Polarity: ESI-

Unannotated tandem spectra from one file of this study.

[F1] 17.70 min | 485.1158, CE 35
{233.0017, 3%}
{266.0571, 2%}
{310.0759, 5%}
{406.1249, 65%}
{407.1283, 14%}
{427.1506, 43%}
{428.1540, 8%}
{442.1066, 7%}
{449.1345, 100%}
{450.1376, 17%}

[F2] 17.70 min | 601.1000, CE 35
{187.0066, 46%}
{188.0102, 2%}
{254.8560, 23%}
{269.0100, 5%}
{323.0200, 4%}
{385.0206, 30%}
{386.0242, 2%}
{413.0852, 3%}
{425.0692, 100%}
{426.0716, 13%}
{481.0706, 8%}
{481.1316, 9%}
{482.1341, 2%}
{503.1185, 2%}
{520.8104, 5%}
{521.0250, 5%}
{532.7008, 2%}
{532.7625, 4%}
{532.9146, 3%}
{566.0635, 21%}

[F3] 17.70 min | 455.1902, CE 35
{387.2019, 100%}
{388.2053, 15%}

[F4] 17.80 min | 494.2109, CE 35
{175.0392, 7%}
{317.2036, 8%}
{318.1624, 100%}
{319.1658, 14%}
{373.2324, 3%}
{407.2231, 18%}
{408.2275, 3%}
{427.0009, 3%}
{427.2350, 3%}
{432.2039, 3%}
{476.1980, 14%}

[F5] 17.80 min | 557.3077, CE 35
{333.2340, 2%}
{351.2459, 5%}
{405.2612, 2%}
{435.2747, 8%}
{439.2703, 6%}
{467.2672, 5%}
{479.2685, 6%}
{491.2702, 3%}
{497.2806, 43%}
{498.2841, 10%}
{509.2814, 32%}
{510.2852, 7%}
{511.1098, 3%}
{511.2301, 5%}
{521.2824, 5%}
{527.2935, 59%}
{528.2972, 11%}
{539.2947, 100%}
{540.2981, 24%}

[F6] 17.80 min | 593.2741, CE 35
{349.2321, 36%}
{350.2356, 7%}
{417.2255, 42%}
{418.2291, 8%}
{525.2795, 100%}
{526.2832, 20%}
{547.2637, 10%}
{548.2668, 2%}

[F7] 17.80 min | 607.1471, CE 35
{187.0066, 96%}
{188.0099, 6%}
{260.8730, 28%}
{269.0094, 7%}
{325.9028, 7%}
{338.9376, 4%}
{385.0206, 34%}
{396.7873, 21%}
{397.0029, 19%}
{397.1502, 5%}
{431.0369, 28%}
{431.1139, 100%}
{431.9819, 7%}
{432.1162, 16%}
{487.1496, 5%}
{509.7192, 8%}
{512.0618, 14%}
{526.8265, 8%}
{538.7169, 8%}
{538.7670, 11%}
{538.8563, 9%}
{538.9355, 12%}
{561.0623, 5%}

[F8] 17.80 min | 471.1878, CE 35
{175.0244, 4%}
{177.1281, 14%}
{187.0067, 4%}
{193.0349, 2%}
{221.1179, 3%}
{231.0507, 4%}
{249.0614, 37%}
{250.0649, 2%}
{260.8731, 11%}
{267.0720, 100%}
{268.0755, 6%}
{295.1181, 3%}
{295.1535, 9%}
{309.1341, 7%}
{351.1637, 3%}
{353.0853, 2%}
{385.2053, 9%}
{391.0725, 4%}
{402.8058, 5%}
{402.8472, 2%}
{403.1142, 3%}
{403.1608, 2%}
{403.7819, 2%}
{411.1649, 4%}
{425.9128, 2%}
{436.0621, 6%}
{453.1749, 22%}
{454.1786, 3%}

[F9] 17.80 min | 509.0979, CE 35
{175.0242, 8%}
{187.0065, 4%}
{193.0349, 4%}
{252.9373, 4%}
{304.9138, 5%}
{321.0651, 6%}
{333.0071, 7%}
{333.0977, 6%}
{333.1335, 10%}
{333.1705, 6%}
{333.2070, 18%}
{334.1328, 7%}
{334.1662, 4%}
{372.9013, 14%}
{389.1197, 6%}
{389.1455, 3%}
{389.7699, 29%}
{394.0344, 2%}
{411.1293, 100%}
{412.1329, 15%}
{418.2123, 3%}
{420.1239, 7%}
{435.0045, 10%}
{440.8293, 36%}
{440.8872, 27%}
{441.0837, 3%}
{441.7725, 2%}
{463.0921, 41%}
{464.0406, 12%}
{464.0956, 5%}
{465.0886, 3%}
{474.0693, 4%}
{489.0625, 4%}

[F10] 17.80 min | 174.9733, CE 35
{146.9755, 100%}

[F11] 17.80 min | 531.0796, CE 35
{175.0243, 5%}
{178.9626, 4%}
{187.0068, 6%}
{232.9734, 11%}
{260.8731, 3%}
{294.9738, 100%}
{295.9769, 4%}
{355.0473, 7%}
{356.1165, 14%}
{381.0286, 2%}
{389.7697, 11%}
{411.1291, 64%}
{412.1326, 9%}
{433.1110, 47%}
{434.1144, 8%}
{462.8176, 7%}
{485.0384, 12%}
{513.0657, 3%}

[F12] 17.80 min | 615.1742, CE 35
{294.9738, 16%}
{319.1909, 3%}
{439.0005, 2%}
{439.1406, 100%}
{440.1441, 14%}
{495.2232, 6%}
{496.0339, 9%}
{516.7360, 2%}

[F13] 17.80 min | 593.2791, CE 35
{349.2371, 33%}
{350.2407, 7%}
{417.2305, 42%}
{418.2339, 7%}
{525.2845, 100%}
{526.2882, 20%}
{547.2684, 10%}
{548.2719, 2%}

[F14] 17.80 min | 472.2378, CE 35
{351.2171, 22%}
{352.2204, 4%}
{385.2048, 100%}
{386.2080, 15%}

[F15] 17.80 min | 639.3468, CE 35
{185.0635, 17%}
{189.0975, 3%}
{211.0814, 2%}
{229.0939, 6%}
{233.1280, 7%}
{255.1116, 2%}
{273.1243, 14%}
{277.1584, 13%}
{299.1419, 3%}
{317.1546, 7%}
{321.1885, 12%}
{322.1915, 1%}
{343.1723, 2%}
{361.1846, 6%}
{365.2185, 13%}
{366.2222, 1%}
{387.2024, 2%}
{405.2147, 2%}
{409.2487, 10%}
{410.2531, 1%}
{449.2446, 3%}
{453.2788, 15%}
{454.2823, 1%}
{475.2621, 1%}
{497.3089, 19%}
{498.3127, 2%}
{502.9067, 1%}
{515.3211, 8%}
{516.3251, 1%}
{541.3389, 24%}
{542.3429, 3%}
{563.3229, 2%}
{570.9014, 1%}
{639.3452, 100%}

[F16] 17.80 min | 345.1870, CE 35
{101.0321, 4%}
{113.0335, 50%}
{129.0298, 6%}
{131.0458, 12%}
{133.0242, 2%}
{157.0276, 16%}
{163.0385, 6%}
{175.0398, 19%}
{193.0521, 100%}
{194.0555, 4%}
{209.1364, 2%}
{227.1484, 2%}
{265.0960, 5%}
{265.1318, 11%}
{269.1634, 3%}
{277.1904, 14%}
{278.1630, 3%}
{285.1593, 3%}
{299.1755, 4%}
{308.9359, 4%}
{317.0280, 2%}
{327.1738, 23%}

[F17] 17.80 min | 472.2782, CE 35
{351.2470, 22%}
{352.2506, 4%}
{385.2376, 100%}
{386.2412, 17%}

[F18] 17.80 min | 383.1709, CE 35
{113.0368, 23%}
{131.0488, 2%}
{137.0389, 3%}
{153.0695, 24%}
{155.0126, 8%}
{163.0933, 5%}
{175.0431, 17%}
{193.0554, 56%}
{197.0271, 6%}
{205.1058, 3%}
{207.0879, 7%}
{207.1220, 100%}
{208.1261, 8%}
{217.0034, 6%}
{219.1226, 5%}
{235.1192, 5%}
{249.1362, 30%}
{250.1399, 3%}
{259.1578, 3%}
{261.1373, 12%}
{265.1325, 15%}
{275.1541, 13%}
{277.1336, 11%}
{279.1494, 4%}
{285.1397, 3%}
{303.1177, 18%}
{303.1507, 10%}
{304.1208, 3%}
{307.1468, 14%}
{321.1638, 21%}
{322.1676, 3%}
{323.1433, 83%}
{324.1467, 9%}
{339.1764, 4%}
{365.1576, 37%}
{366.1613, 4%}

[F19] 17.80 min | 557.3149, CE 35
{248.9257, 4%}
{319.9791, 6%}
{351.2529, 4%}
{420.8827, 5%}
{435.2822, 7%}
{439.2763, 6%}
{467.2746, 5%}
{479.2753, 6%}
{489.8753, 12%}
{491.2763, 2%}
{497.2872, 46%}
{498.2910, 10%}
{509.2881, 37%}
{510.2927, 8%}
{511.1700, 5%}
{521.2891, 3%}
{527.3003, 54%}
{528.3039, 9%}
{539.3016, 100%}
{540.3050, 22%}

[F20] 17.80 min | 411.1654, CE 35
{113.0318, 8%}
{131.0441, 14%}
{157.0259, 5%}
{175.0382, 100%}
{176.0415, 5%}
{191.1225, 5%}
{193.0506, 4%}
{223.0686, 5%}
{235.1157, 7%}
{293.1136, 7%}
{325.0882, 6%}
{331.0090, 5%}
{343.1689, 14%}
{352.1440, 3%}
{365.1538, 3%}
{375.9482, 4%}
{393.1558, 2%}
{393.1902, 2%}

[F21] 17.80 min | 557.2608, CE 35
{351.2157, 4%}
{435.2380, 8%}
{439.2325, 8%}
{467.2276, 2%}
{479.2279, 7%}
{497.2382, 47%}
{498.2414, 11%}
{509.2378, 34%}
{510.1837, 8%}
{510.2420, 3%}
{511.1865, 10%}
{521.2398, 5%}
{527.2488, 56%}
{528.2524, 10%}
{539.2489, 100%}
{540.2523, 19%}

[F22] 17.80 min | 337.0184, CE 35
{95.0201, 7%}
{103.0105, 3%}
{113.0324, 100%}
{114.0357, 3%}
{160.9692, 43%}
{161.9728, 2%}
{175.0388, 77%}
{176.0422, 3%}
{234.9897, 2%}
{257.1151, 14%}
{278.1637, 10%}
{279.1673, 2%}

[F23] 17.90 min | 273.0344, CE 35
{193.0426, 100%}
{193.9940, 10%}
{228.9569, 17%}

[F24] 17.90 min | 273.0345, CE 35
{96.8905, 3%}
{193.0181, 100%}
{193.9956, 3%}
{194.0097, 3%}
{228.9719, 18%}

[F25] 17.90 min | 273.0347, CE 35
{193.1105, 100%}
{193.9970, 17%}
{228.9366, 4%}
{228.9960, 4%}
{229.9439, 3%}

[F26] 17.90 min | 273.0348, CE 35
{193.0694, 100%}
{193.9618, 3%}
{194.1124, 3%}
{228.9707, 16%}

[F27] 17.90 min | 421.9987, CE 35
{175.0244, 16%}
{187.0066, 100%}
{188.0097, 5%}
{193.0349, 11%}
{212.0018, 93%}
{213.0050, 5%}
{221.8411, 4%}
{223.8382, 3%}
{232.8738, 4%}
{245.0120, 4%}
{245.0477, 4%}
{245.0791, 27%}
{245.1390, 8%}
{245.1751, 7%}
{246.0824, 4%}
{246.9916, 10%}
{247.0960, 7%}
{314.8269, 4%}
{317.1750, 5%}
{341.1684, 3%}
{342.1336, 4%}
{342.8890, 7%}
{347.1071, 8%}
{347.1855, 10%}
{359.1073, 4%}
{375.0753, 38%}
{375.9151, 7%}
{376.0780, 11%}
{377.1187, 4%}
{377.1634, 7%}
{377.1968, 6%}
{377.8510, 11%}
{386.0587, 6%}
{393.0861, 14%}
{403.0973, 6%}
{404.1772, 3%}

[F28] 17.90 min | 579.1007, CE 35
{175.0238, 4%}
{187.0065, 10%}
{212.0018, 12%}
{232.8737, 18%}
{232.9730, 9%}
{283.1178, 3%}
{294.9736, 75%}
{295.9774, 4%}
{312.9848, 4%}
{325.9033, 3%}
{345.1542, 3%}
{357.0321, 8%}
{390.7724, 3%}
{403.0674, 39%}
{403.1400, 6%}
{404.0698, 5%}
{444.0723, 4%}
{459.1500, 25%}
{460.1535, 3%}
{470.7248, 3%}
{473.0426, 9%}
{481.0686, 7%}
{481.1318, 100%}
{482.1363, 18%}
{510.8254, 4%}
{511.1508, 3%}
{512.0583, 13%}
{533.0639, 46%}
{534.0118, 5%}
{535.1622, 6%}
{549.2302, 4%}
{561.0238, 7%}
{561.0882, 3%}
{561.1429, 7%}

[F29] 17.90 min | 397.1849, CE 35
{113.0318, 13%}
{131.0440, 12%}
{157.0257, 4%}
{175.0381, 100%}
{176.0416, 4%}
{187.0211, 3%}
{191.1224, 7%}
{193.0504, 5%}
{220.9301, 12%}
{221.0973, 11%}
{221.1358, 4%}
{235.1169, 3%}
{277.1319, 3%}
{328.9318, 3%}
{329.1201, 5%}
{337.1581, 4%}
{339.0143, 4%}
{350.9780, 2%}
{351.1429, 3%}
{353.1557, 2%}
{375.6739, 3%}
{379.0820, 2%}
{379.1728, 6%}
{379.2081, 2%}

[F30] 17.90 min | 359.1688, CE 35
{113.0351, 27%}
{132.0580, 2%}
{175.0414, 31%}
{183.1200, 100%}
{184.1235, 8%}
{193.0537, 3%}
{291.9111, 6%}

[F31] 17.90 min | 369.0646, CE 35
{151.0551, 2%}
{194.0651, 4%}
{231.0195, 58%}
{232.0230, 4%}
{245.1060, 6%}
{289.0998, 100%}
{290.1034, 14%}

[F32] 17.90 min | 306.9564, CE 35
{96.9598, 2%}
{124.0070, 3%}
{187.0066, 100%}
{188.0102, 5%}
{226.9786, 2%}

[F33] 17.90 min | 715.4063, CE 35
{647.4111, 100%}
{648.4147, 23%}

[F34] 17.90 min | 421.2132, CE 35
{113.0369, 2%}
{165.1460, 4%}
{175.0433, 12%}
{183.1582, 2%}
{193.0555, 21%}
{209.1399, 2%}
{227.1523, 27%}
{228.1559, 3%}
{245.1056, 12%}
{245.1645, 100%}
{246.1681, 11%}
{352.8885, 8%}
{352.9830, 17%}
{377.8888, 3%}
{403.2000, 13%}
{404.2031, 2%}

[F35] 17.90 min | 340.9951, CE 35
{273.0070, 100%}
{274.0102, 10%}
{295.9543, 11%}
{323.8552, 3%}

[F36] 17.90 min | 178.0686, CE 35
{134.0297, 100%}

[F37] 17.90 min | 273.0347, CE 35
{193.0297, 100%}
{229.0088, 5%}
{229.0154, 7%}

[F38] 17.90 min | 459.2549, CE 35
{207.1299, 5%}
{223.1263, 8%}
{225.1421, 100%}
{226.1459, 8%}
{359.2065, 2%}
{403.2366, 4%}
{431.2453, 27%}
{432.2487, 5%}

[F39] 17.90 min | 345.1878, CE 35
{112.0262, 7%}
{113.0344, 68%}
{116.0214, 9%}
{129.0308, 18%}
{151.1262, 3%}
{157.0286, 33%}
{162.0465, 6%}
{167.1223, 2%}
{169.1385, 3%}
{175.0406, 14%}
{177.0707, 4%}
{181.1399, 4%}
{193.0527, 3%}
{221.1022, 100%}
{222.1057, 9%}
{239.1506, 8%}
{254.8502, 5%}
{254.9076, 6%}
{265.0963, 12%}
{265.1324, 14%}
{265.1688, 2%}
{269.1642, 13%}
{277.0285, 10%}
{277.1701, 4%}
{285.1610, 15%}
{299.0867, 5%}
{300.9745, 8%}
{301.0668, 19%}
{308.9366, 7%}
{309.1626, 10%}
{317.0278, 2%}
{327.1750, 71%}
{327.9747, 3%}
{328.1788, 8%}
{329.9440, 17%}

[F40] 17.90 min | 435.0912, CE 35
{259.0584, 100%}
{260.0618, 10%}
{304.9137, 6%}
